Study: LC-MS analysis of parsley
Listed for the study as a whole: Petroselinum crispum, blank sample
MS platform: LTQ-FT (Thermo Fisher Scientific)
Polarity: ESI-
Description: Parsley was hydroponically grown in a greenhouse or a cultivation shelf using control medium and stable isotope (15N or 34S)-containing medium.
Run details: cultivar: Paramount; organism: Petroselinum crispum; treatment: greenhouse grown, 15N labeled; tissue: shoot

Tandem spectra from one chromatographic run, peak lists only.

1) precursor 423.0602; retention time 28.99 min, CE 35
261.0115 ... 100 | 199.0394 ... 92 | 215.0627 ... 32 | 242.9049 ... 14 | 343.1461 ... 12 | 181.0904 ... 7 | 379.2715 ... 3 | 119.0364 ... 3.

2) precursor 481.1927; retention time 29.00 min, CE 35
361.2700 ... 100 | 363.2017 ... 96 | 463.0376 ... 87 | 397.0724 ... 33 | 435.1106 ... 32 | 391.2601 ... 21 | 445.0772 ... 13 | 371.2552 ... 12 | 437.3962 ... 12 | 365.0502 ... 11 | 415.1531 ... 9 | 301.3288 ... 7 | 353.0446 ... 7 | 319.1045 ... 7 | 385.0724 ... 7 | 327.1962 ... 6 | 419.1610 ... 6 | 401.0019 ... 6 | 179.1272 ... 5 | 209.0714 ... 5 | 343.1686 ... 4 | 263.3096 ... 4 | 339.1438 ... 4 | 341.0488 ... 4 | 369.1011 ... 4 | 349.0399 ... 4 | 197.1021 ... 4 | 464.0532 ... 3 | 229.1238 ... 3 | 447.2904 ... 3 | 335.1211 ... 3 | 439.3809 ... 3 | 164.9527 ... 3 | 333.3249 ... 3 | 403.4270 ... 3 | 373.0064 ... 2.

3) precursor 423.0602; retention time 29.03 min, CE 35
261.0545 ... 100 | 198.9641 ... 92 | 215.0587 ... 31 | 242.9251 ... 16 | 343.2411 ... 14 | 181.0002 ... 6 | 119.0992 ... 3 | 379.1701 ... 2.

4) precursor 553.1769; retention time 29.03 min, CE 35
509.2589 ... 100 | 507.2102 ... 71 | 535.2181 ... 11 | 455.2816 ... 8 | 435.1953 ... 4 | 377.3812 ... 3 | 465.3829 ... 2 | 189.0950 ... 2 | 467.1660 ... 2 | 376.2099 ... 2 | 475.2836 ... 2.

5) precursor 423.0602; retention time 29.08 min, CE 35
261.0434 ... 100 | 199.0655 ... 85 | 215.0412 ... 33 | 242.9048 ... 14 | 343.1292 ... 11 | 181.0089 ... 5 | 379.1874 ... 2 | 119.0777 ... 2.

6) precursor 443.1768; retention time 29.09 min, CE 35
397.2575 ... 100 | 425.3039 ... 27 | 399.2141 ... 4 | 251.2804 ... 4 | 355.0757 ... 2 | 377.2325 ... 2.

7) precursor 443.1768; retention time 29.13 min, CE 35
397.1277 ... 100 | 425.2389 ... 40 | 321.1517 ... 4 | 363.2388 ... 3 | 311.0695 ... 3 | 281.2256 ... 3 | 357.2003 ... 2 | 227.1157 ... 2 | 381.1274 ... 2.

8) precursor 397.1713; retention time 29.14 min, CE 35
265.1872 ... 100 | 161.0341 ... 23 | 191.0550 ... 22 | 293.0839 ... 10 | 353.1622 ... 8 | 233.0760 ... 4 | 148.9268 ... 4 | 124.9538 ... 3 | 341.0162 ... 3 | 351.2472 ... 3 | 131.0789 ... 3 | 276.8092 ... 2 | 158.9985 ... 2.

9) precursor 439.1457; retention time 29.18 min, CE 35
421.1685 ... 100 | 379.2237 ... 46 | 263.0963 ... 40 | 175.0474 ... 25 | 377.1982 ... 17 | 161.0884 ... 15 | 393.2522 ... 14 | 351.2473 ... 12 | 359.1266 ... 10 | 157.0391 ... 10 | 394.8934 ... 8 | 321.2518 ... 6 | 397.2907 ... 6 | 172.9874 ... 4 | 403.2156 ... 4 | 363.1965 ... 4 | 309.0587 ... 4 | 319.2539 ... 3 | 337.0870 ... 3 | 158.9831 ... 3 | 410.1244 ... 2 | 354.9702 ... 2 | 271.2861 ... 2 | 176.0006 ... 2 | 353.1757 ... 2.

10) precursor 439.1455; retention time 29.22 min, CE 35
379.1723 ... 100 | 421.1664 ... 98 | 263.0946 ... 72 | 175.0696 ... 53 | 351.1859 ... 44 | 377.0985 ... 30 | 161.0115 ... 23 | 156.9604 ... 20 | 321.1787 ... 12 | 128.9260 ... 11 | 405.1472 ... 11 | 277.1190 ... 11 | 403.1872 ... 11 | 143.0788 ... 10 | 173.2176 ... 9 | 307.1897 ... 8 | 397.3196 ... 8 | 394.9781 ... 7 | 245.2366 ... 5 | 215.1826 ... 4 | 319.2339 ... 4 | 391.1543 ... 4 | 393.0665 ... 4 | 323.1038 ... 4 | 179.0428 ... 4 | 300.9384 ... 4 | 165.1284 ... 4 | 373.0799 ... 4 | 241.1354 ... 3 | 353.1349 ... 3 | 359.1215 ... 3 | 159.0731 ... 3 | 145.1582 ... 2 | 361.0902 ... 2 | 204.9484 ... 2 | 337.2348 ... 2.

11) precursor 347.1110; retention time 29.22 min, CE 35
166.9770 ... 100 | 301.1314 ... 86 | 183.0505 ... 29 | 328.9957 ... 18 | 227.1270 ... 8 | 303.0007 ... 4.

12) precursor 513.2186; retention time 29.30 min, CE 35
467.2405 ... 100 | 341.1633 ... 13 | 395.2705 ... 9 | 351.0887 ... 7 | 189.0674 ... 3 | 291.0292 ... 2.

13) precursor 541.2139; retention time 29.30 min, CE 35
495.2295 ... 100 | 523.2509 ... 28 | 497.1793 ... 17 | 510.7733 ... 4 | 379.1581 ... 4 | 431.3608 ... 4 | 506.8550 ... 3 | 469.3637 ... 3 | 335.2616 ... 3 | 489.0464 ... 3 | 475.1363 ... 3 | 457.2491 ... 3 | 445.2677 ... 2 | 213.0756 ... 2 | 274.9660 ... 2.

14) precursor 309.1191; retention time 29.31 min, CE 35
118.8989 ... 100 | 113.0159 ... 93 | 145.0714 ... 68 | 263.0639 ... 63 | 100.9639 ... 47 | 142.9890 ... 40 | 291.0187 ... 38 | 178.9131 ... 33 | 275.1092 ... 26 | 160.9300 ... 24 | 257.0937 ... 24 | 129.0574 ... 17 | 191.0794 ... 16 | 148.9712 ... 14 | 181.0863 ... 12 | 88.9309 ... 11 | 131.0147 ... 11 | 117.1251 ... 11 | 281.2072 ... 6 | 261.1625 ... 6 | 265.0582 ... 5 | 225.2246 ... 5 | 124.8523 ... 5 | 251.2490 ... 5 | 277.2780 ... 5 | 237.1599 ... 4 | 279.1171 ... 3 | 213.1620 ... 3 | 220.8762 ... 3 | 264.0611 ... 3 | 114.9896 ... 2 | 95.0735 ... 2 | 215.1335 ... 2 | 233.2605 ... 2.

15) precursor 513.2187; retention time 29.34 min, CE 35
467.3417 ... 100 | 341.1135 ... 14 | 351.2191 ... 10 | 395.2053 ... 6 | 189.1341 ... 3 | 291.2165 ... 2.

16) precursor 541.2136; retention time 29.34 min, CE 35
495.1688 ... 100 | 523.2311 ... 18 | 497.2222 ... 11 | 505.1746 ... 5 | 455.0350 ... 5 | 335.1750 ... 4 | 522.5378 ... 3 | 234.9157 ... 3 | 379.1761 ... 3 | 367.3170 ... 2 | 355.1888 ... 2 | 479.1758 ... 2 | 411.3443 ... 2 | 532.2550 ... 2.

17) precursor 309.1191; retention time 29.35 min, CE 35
145.0674 ... 100 | 112.9741 ... 95 | 118.9451 ... 93 | 100.9799 ... 72 | 275.0937 ... 41 | 263.1688 ... 37 | 161.0082 ... 32 | 143.0331 ... 31 | 291.1881 ... 28 | 130.9133 ... 28 | 256.9823 ... 27 | 178.9835 ... 20 | 147.1460 ... 19 | 129.0941 ... 14 | 191.1090 ... 12 | 290.3136 ... 9 | 148.8891 ... 9 | 94.9642 ... 9 | 281.0163 ... 8 | 181.1404 ... 8 | 124.9730 ... 8 | 265.1544 ... 7 | 141.1869 ... 6 | 116.9697 ... 6 | 88.9814 ... 5 | 213.1898 ... 4 | 224.8356 ... 4 | 221.1945 ... 4 | 121.0693 ... 4 | 276.9886 ... 3 | 127.0975 ... 3 | 110.9752 ... 3 | 217.0367 ... 2 | 209.1797 ... 2 | 293.0957 ... 2.

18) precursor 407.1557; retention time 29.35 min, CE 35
361.0831 ... 100 | 363.0156 ... 9 | 343.1176 ... 9 | 245.1168 ... 8 | 318.9507 ... 5 | 223.0182 ... 5 | 371.0705 ... 5 | 244.0118 ... 4 | 388.9807 ... 4 | 259.1023 ... 4 | 185.2128 ... 3 | 323.3789 ... 3 | 217.1318 ... 3 | 346.9341 ... 2 | 243.1631 ... 2 | 227.1997 ... 2 | 287.0042 ... 2 | 335.1985 ... 2 | 221.2560 ... 2.

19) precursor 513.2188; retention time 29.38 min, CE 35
467.2819 ... 100 | 341.1891 ... 11 | 351.2509 ... 10 | 395.2673 ... 6 | 189.1626 ... 2 | 291.1510 ... 2 | 495.2567 ... 2.

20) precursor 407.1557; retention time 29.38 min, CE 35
361.2029 ... 100 | 363.2589 ... 21 | 342.9261 ... 18 | 389.2779 ... 15 | 319.0089 ... 12 | 245.1303 ... 11 | 359.0917 ... 9 | 244.1286 ... 7 | 221.0852 ... 7 | 323.1912 ... 6 | 248.9876 ... 5 | 259.0466 ... 5 | 309.1479 ... 5 | 225.2844 ... 5 | 374.9039 ... 4 | 348.9763 ... 4 | 307.2395 ... 4 | 371.1320 ... 3 | 378.8223 ... 3 | 347.1879 ... 3 | 290.2468 ... 3 | 281.1602 ... 3 | 227.0654 ... 2 | 287.1374 ... 2 | 335.1769 ... 2 | 241.2187 ... 2 | 321.1801 ... 2 | 226.2057 ... 2.

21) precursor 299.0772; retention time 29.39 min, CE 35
136.9166 ... 100 | 284.0743 ... 62 | 255.2186 ... 8 | 239.1114 ... 5 | 281.2581 ... 4 | 92.9990 ... 4 | 227.0096 ... 2 | 209.1287 ... 2 | 165.1055 ... 2 | 237.0459 ... 2.

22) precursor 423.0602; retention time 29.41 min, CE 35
261.1096 ... 100 | 199.0128 ... 90 | 215.0201 ... 32 | 242.9825 ... 13 | 343.1708 ... 13 | 181.0612 ... 5 | 163.0570 ... 3 | 379.2143 ... 3 | 303.1776 ... 2.

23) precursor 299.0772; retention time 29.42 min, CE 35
137.0266 ... 100 | 284.1258 ... 44 | 255.1716 ... 9 | 252.9950 ... 6 | 92.9929 ... 4 | 208.9677 ... 4 | 239.1471 ... 3 | 227.0298 ... 3 | 237.0562 ... 2.

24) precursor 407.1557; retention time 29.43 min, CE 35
361.1141 ... 100 | 318.9822 ... 13 | 389.2494 ... 12 | 343.1447 ... 11 | 323.3655 ... 11 | 349.2905 ... 5 | 285.2676 ... 5 | 346.2576 ... 4 | 337.1589 ... 4 | 363.3576 ... 4 | 245.2260 ... 3 | 362.1720 ... 3 | 273.0936 ... 2.

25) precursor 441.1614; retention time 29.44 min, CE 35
395.2849 ... 100 | 279.2405 ... 16 | 397.1683 ... 9 | 423.2686 ... 7 | 353.1897 ... 6 | 309.2183 ... 5 | 313.2153 ... 3 | 409.4884 ... 3 | 381.3235 ... 2.

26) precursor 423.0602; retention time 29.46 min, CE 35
261.0351 ... 100 | 198.9735 ... 85 | 214.9992 ... 31 | 243.0434 ... 13 | 343.2564 ... 12 | 181.1091 ... 5 | 379.1078 ... 3 | 119.0851 ... 3 | 303.1203 ... 3 | 163.0375 ... 2 | 377.1560 ... 2 | 135.0270 ... 2.

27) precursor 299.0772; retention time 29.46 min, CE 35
137.0562 ... 100 | 284.1910 ... 28 | 255.0399 ... 6 | 92.9377 ... 5 | 281.1742 ... 5 | 253.1027 ... 3.

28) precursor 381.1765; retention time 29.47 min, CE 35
363.1933 ... 100 | 309.2078 ... 55 | 147.0152 ... 46 | 335.2734 ... 29 | 291.2228 ... 13 | 241.0246 ... 8 | 219.2020 ... 5 | 201.1101 ... 3 | 262.9764 ... 2.

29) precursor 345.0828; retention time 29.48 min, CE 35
299.0291 ... 100 | 183.1396 ... 9 | 137.0692 ... 3.

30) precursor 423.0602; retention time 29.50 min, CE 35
261.0080 ... 100 | 199.0113 ... 82 | 215.0381 ... 30 | 242.9299 ... 13 | 343.1350 ... 13 | 181.1844 ... 5 | 118.9856 ... 2 | 379.1022 ... 2.

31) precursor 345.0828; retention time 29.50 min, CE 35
299.1033 ... 100 | 183.1138 ... 10 | 137.0429 ... 4.

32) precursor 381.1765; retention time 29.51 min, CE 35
363.2260 ... 100 | 309.1502 ... 64 | 147.0707 ... 52 | 335.1800 ... 21 | 291.1788 ... 14 | 240.9198 ... 8 | 362.2928 ... 5 | 201.0616 ... 4 | 219.1751 ... 3 | 263.1922 ... 3.

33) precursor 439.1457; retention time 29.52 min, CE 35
421.2034 ... 100 | 263.2414 ... 76 | 379.1536 ... 67 | 175.0298 ... 35 | 321.1290 ... 17 | 393.2093 ... 12 | 377.2800 ... 12 | 160.9494 ... 11 | 403.3158 ... 9 | 395.2565 ... 7 | 337.2966 ... 7 | 301.3188 ... 6 | 197.2374 ... 6 | 259.1452 ... 6 | 156.9801 ... 5 | 351.3561 ... 5 | 315.1377 ... 5 | 128.9741 ... 5 | 397.0061 ... 4 | 159.1635 ... 4 | 405.1386 ... 4 | 277.2369 ... 4 | 171.2019 ... 4 | 306.2331 ... 4 | 231.1051 ... 4 | 409.4423 ... 4 | 323.1685 ... 3 | 225.1536 ... 3 | 424.0493 ... 3 | 318.9841 ... 3 | 335.3718 ... 3 | 349.2871 ... 3 | 241.0968 ... 3 | 307.8230 ... 3 | 173.1441 ... 3 | 179.9323 ... 3.

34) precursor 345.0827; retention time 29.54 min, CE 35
299.0325 ... 100 | 183.1313 ... 13 | 137.0810 ... 3.

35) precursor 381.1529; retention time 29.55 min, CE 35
363.1071 ... 100 | 309.2585 ... 62 | 147.0956 ... 59 | 291.0959 ... 13 | 335.1522 ... 10 | 241.0852 ... 8 | 219.2206 ... 5 | 263.1989 ... 5 | 201.2120 ... 3.

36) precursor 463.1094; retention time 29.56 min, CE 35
331.1783 ... 100 | 445.1602 ... 50 | 168.0098 ... 18 | 287.1464 ... 11 | 167.1007 ... 9 | 169.0569 ... 8 | 419.2441 ... 8 | 313.1964 ... 8 | 269.1204 ... 7 | 179.0564 ... 6 | 342.9779 ... 5 | 283.0344 ... 4 | 150.0048 ... 4 | 301.1367 ... 4 | 223.0986 ... 3 | 299.0746 ... 2 | 417.1700 ... 2 | 150.9660 ... 2 | 373.2678 ... 2 | 205.0908 ... 2.

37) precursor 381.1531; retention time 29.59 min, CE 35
363.1425 ... 100 | 309.1255 ... 65 | 146.9991 ... 53 | 291.1228 ... 13 | 241.0571 ... 7 | 335.2243 ... 5 | 219.0249 ... 4 | 263.1467 ... 4 | 201.1114 ... 3.

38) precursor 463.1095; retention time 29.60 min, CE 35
331.0939 ... 100 | 445.1223 ... 64 | 167.9598 ... 21 | 167.1068 ... 10 | 419.2401 ... 8 | 287.1700 ... 8 | 168.9533 ... 7 | 283.1450 ... 6 | 313.1088 ... 6 | 269.1732 ... 5 | 343.2402 ... 4 | 179.0418 ... 4 | 210.9398 ... 4 | 150.9489 ... 4 | 301.0312 ... 3 | 204.9124 ... 3 | 223.0288 ... 3 | 150.0858 ... 3 | 299.1038 ... 2 | 239.1630 ... 2 | 315.2962 ... 2.

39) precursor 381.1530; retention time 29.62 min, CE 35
363.1558 ... 100 | 309.2470 ... 69 | 147.0898 ... 47 | 291.1966 ... 13 | 335.2874 ... 10 | 241.1457 ... 5 | 219.1297 ... 4 | 263.1002 ... 3 | 201.1008 ... 3 | 146.1230 ... 2 | 160.9060 ... 2.

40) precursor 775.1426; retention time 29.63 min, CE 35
757.1697 ... 100 | 741.2499 ... 59 | 723.1650 ... 39 | 645.2357 ... 35 | 740.4094 ... 22 | 756.1107 ... 21 | 611.1202 ... 17 | 709.0998 ... 15 | 691.2960 ... 9 | 739.2468 ... 9 | 722.2326 ... 9 | 579.2803 ... 7 | 679.0585 ... 7 | 411.0134 ... 7 | 705.2194 ... 7 | 697.2833 ... 6 | 541.1725 ... 6 | 593.1946 ... 6 | 522.8893 ... 5 | 644.0568 ... 5 | 610.3069 ... 5 | 433.0349 ... 5 | 665.1190 ... 5 | 627.1838 ... 4 | 696.5954 ... 4 | 690.3682 ... 3 | 575.1124 ... 3 | 621.3448 ... 3 | 464.9286 ... 3 | 713.2417 ... 3 | 653.4142 ... 3 | 491.1667 ... 3 | 738.4620 ... 3 | 509.1313 ... 2 | 594.7411 ... 2 | 652.5710 ... 2.
